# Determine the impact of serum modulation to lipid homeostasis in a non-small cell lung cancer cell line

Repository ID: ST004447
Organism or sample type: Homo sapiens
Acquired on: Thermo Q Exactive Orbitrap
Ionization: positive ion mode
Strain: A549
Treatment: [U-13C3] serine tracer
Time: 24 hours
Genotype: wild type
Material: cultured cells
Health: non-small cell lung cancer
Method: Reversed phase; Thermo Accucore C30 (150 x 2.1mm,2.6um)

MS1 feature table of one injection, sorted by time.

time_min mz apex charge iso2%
2.20 296.118 1.6e5 - -
2.20 479.225 1.5e5 - -
2.20 661.245 1.4e5 - -
2.20 349.125 1.4e5 - -
2.20 251.089 1.2e5 - -
2.20 553.298 1.2e5 - -
2.21 277.104 3.9e5 - -
2.21 337.125 3.8e5 - -
2.21 291.120 3.1e5 - -
2.21 311.110 2.7e5 - -
2.21 234.133 1.7e5 - -
2.21 223.094 1.6e5 - -
2.21 463.229 1.5e5 - -
2.21 297.094 1.1e5 - -
2.21 419.167 1.1e5 - -
2.22 309.130 8.6e5 - -
2.22 283.115 5.7e5 - -
2.22 321.130 5.0e5 - -
2.22 393.188 4.0e5 - -
2.22 349.162 3.7e5 - -
2.22 369.151 2.9e5 - -
2.22 278.159 2.5e5 - -
2.22 435.198 2.2e5 - -
2.22 451.193 1.9e5 - -
2.22 343.210 1.7e5 - -
2.22 255.120 1.6e5 - -
2.22 260.113 1.6e5 - -
2.22 469.204 1.3e5 - -
2.22 323.089 1.2e5 - -
2.23 397.183 7.6e5 - -
2.23 411.198 5.5e5 - -
2.23 343.172 5.4e5 - -
2.23 253.104 4.5e5 - -
2.23 376.196 3.1e5 - -
2.23 439.193 2.7e5 - -
2.23 402.212 2.4e5 - -
2.23 420.222 2.3e5 - -
2.23 239.089 2.3e5 - -
2.23 511.251 2.1e5 - -
2.23 324.149 2.1e5 - -
2.23 388.196 2.0e5 - -
2.23 344.170 1.8e5 - -
2.23 306.154 1.7e5 - -
2.23 361.161 1.5e5 - -
2.23 406.207 1.5e5 - -
2.23 493.240 1.5e5 - -
2.23 281.078 1.4e5 - -
2.23 264.144 1.4e5 - -
2.23 415.193 1.4e5 - -
2.23 389.250 1.4e5 - -
2.23 353.120 1.3e5 - -
2.23 400.202 1.3e5 - -
2.23 537.266 1.0e5 - -
2.24 355.172 6.7e5 - -
2.24 385.183 6.3e5 - -
2.24 316.175 5.2e5 - -
2.24 388.232 5.0e5 - -
2.24 360.201 4.8e5 - -
2.24 313.162 4.7e5 - -
2.24 455.224 4.3e5 - -
2.24 437.214 4.1e5 - -
2.24 395.167 4.0e5 - -
2.24 346.185 3.6e5 - -
2.24 457.240 3.5e5 - -
2.24 260.149 3.5e5 - -
2.24 499.251 2.6e5 - -
2.24 285.130 2.6e5 - -
2.24 239.127 2.5e5 - -
2.24 416.227 2.4e5 - -
2.24 407.167 2.3e5 - -
2.24 283.151 2.1e5 - -
2.24 279.159 2.1e5 - -
2.24 305.135 2.0e5 - -
2.24 244.154 2.0e5 - -
2.24 255.122 2.0e5 - -
2.24 273.167 1.8e5 - -
2.24 437.178 1.6e5 - -
2.24 555.277 1.5e5 - -
2.24 318.154 1.5e5 - -
2.24 426.218 1.5e5 - -
2.24 374.180 1.4e5 - -
2.24 527.282 1.4e5 - -
2.24 225.109 1.4e5 - -
2.24 263.125 1.3e5 - -
2.24 483.219 1.3e5 - -
2.24 384.207 1.2e5 - -
2.24 476.248 1.2e5 - -
2.24 341.120 1.2e5 - -
2.24 429.151 1.1e5 - -
2.24 473.235 9.6e4 - -
2.25 262.164 4.9e5 - -
2.25 404.227 4.7e5 - -
2.25 453.209 3.8e5 - -
2.25 483.256 3.3e5 - -
2.25 497.271 2.7e5 - -
2.25 302.159 2.6e5 - -
2.25 372.201 2.4e5 - -
2.25 421.183 2.3e5 - -
2.25 391.172 2.1e5 - -
2.25 497.235 2.1e5 - -
2.25 432.222 1.7e5 - -
2.25 319.151 1.6e5 - -
2.25 541.298 1.4e5 - -
2.25 485.235 1.2e5 - -
2.25 536.306 1.0e5 - -
2.26 295.151 6.8e5 - -
2.26 339.177 6.3e5 - -
2.26 439.230 5.8e5 - -
2.26 365.157 5.4e5 - -
2.26 448.254 5.1e5 - -
2.26 353.193 4.8e5 - -
2.26 299.146 3.2e5 - -
2.26 467.225 2.8e5 - -
2.26 379.209 2.4e5 - -
2.26 425.178 1.8e5 - -
2.26 449.214 1.8e5 - -
2.26 490.264 1.7e5 - -
2.26 355.210 1.7e5 - -
2.26 293.078 1.7e5 - -
2.26 211.133 1.6e5 - -
2.26 288.144 1.6e5 - -
2.26 347.146 1.5e5 - -
2.26 256.154 1.5e5 - -
2.26 225.112 1.4e5 - -
2.26 523.251 1.1e5 - -
2.26 287.089 9.6e4 - -
2.27 379.172 5.9e5 - -
2.27 365.193 5.7e5 - -
2.27 327.141 4.5e5 - -
2.27 319.194 2.9e5 - -
2.27 506.295 2.9e5 - -
2.27 469.240 2.7e5 - -
2.27 283.153 2.5e5 - -
2.27 401.214 2.4e5 - -
2.27 495.256 2.3e5 - -
2.27 446.238 2.2e5 - -
2.27 377.193 2.2e5 - -
2.27 253.140 2.1e5 - -
2.27 265.111 2.1e5 - -
2.27 382.191 2.1e5 - -
2.27 293.172 2.0e5 - -
2.27 415.230 2.0e5 - -
2.27 353.099 2.0e5 - -
2.27 464.285 2.0e5 - -
2.27 243.122 2.0e5 - -
2.27 221.117 1.9e5 - -
2.27 342.191 1.7e5 - -
2.27 403.172 1.5e5 - -
2.27 499.287 1.4e5 - -
2.27 312.149 1.4e5 - -
2.27 328.175 1.4e5 - -
2.27 398.186 1.3e5 - -
2.27 501.266 1.3e5 - -
2.27 423.162 1.3e5 - -
2.27 441.152 1.2e5 - -
2.27 418.206 1.2e5 - -
2.27 231.122 1.2e5 - -
2.27 557.293 1.1e5 - -
2.27 330.154 1.1e5 - -
2.27 273.133 1.1e5 - -
2.27 515.282 1.1e5 - -
2.27 373.125 1.1e5 - -
2.27 465.188 1.1e5 - -
2.27 389.156 1.0e5 - -
2.27 541.262 1.0e5 - -
2.28 351.177 6.9e5 - -
2.28 383.167 6.8e5 - -
2.28 302.196 6.6e5 - -
2.28 353.136 4.9e5 - -
2.28 295.094 4.5e5 - -
2.28 307.151 4.1e5 - -
2.28 276.180 4.0e5 - -
2.28 471.256 1.9e5 - -
2.28 371.167 1.6e5 - -
2.28 457.204 1.5e5 - -
2.28 509.271 1.5e5 - -
2.28 287.149 1.5e5 - -
2.28 539.282 1.4e5 - -
2.28 509.235 1.3e5 - -
2.28 357.151 1.3e5 - -
2.28 495.219 1.2e5 - -
2.29 399.198 8.1e5 - -
2.29 425.214 7.5e5 - -
2.29 304.175 6.1e5 - -
2.29 395.204 5.5e5 - -
2.29 309.167 5.4e5 - -
2.29 327.177 5.3e5 - -
2.29 330.191 4.5e5 - -
2.29 423.198 4.5e5 - -
2.29 409.219 4.4e5 - -
2.29 363.177 4.2e5 - -
2.29 407.203 3.8e5 - -
2.29 321.167 3.8e5 - -
2.29 357.188 3.6e5 - -
2.29 359.146 3.1e5 - -
2.29 481.240 2.8e5 - -
2.29 425.157 2.7e5 - -
2.29 443.225 2.7e5 - -
2.29 421.219 2.6e5 - -
2.29 335.183 2.5e5 - -
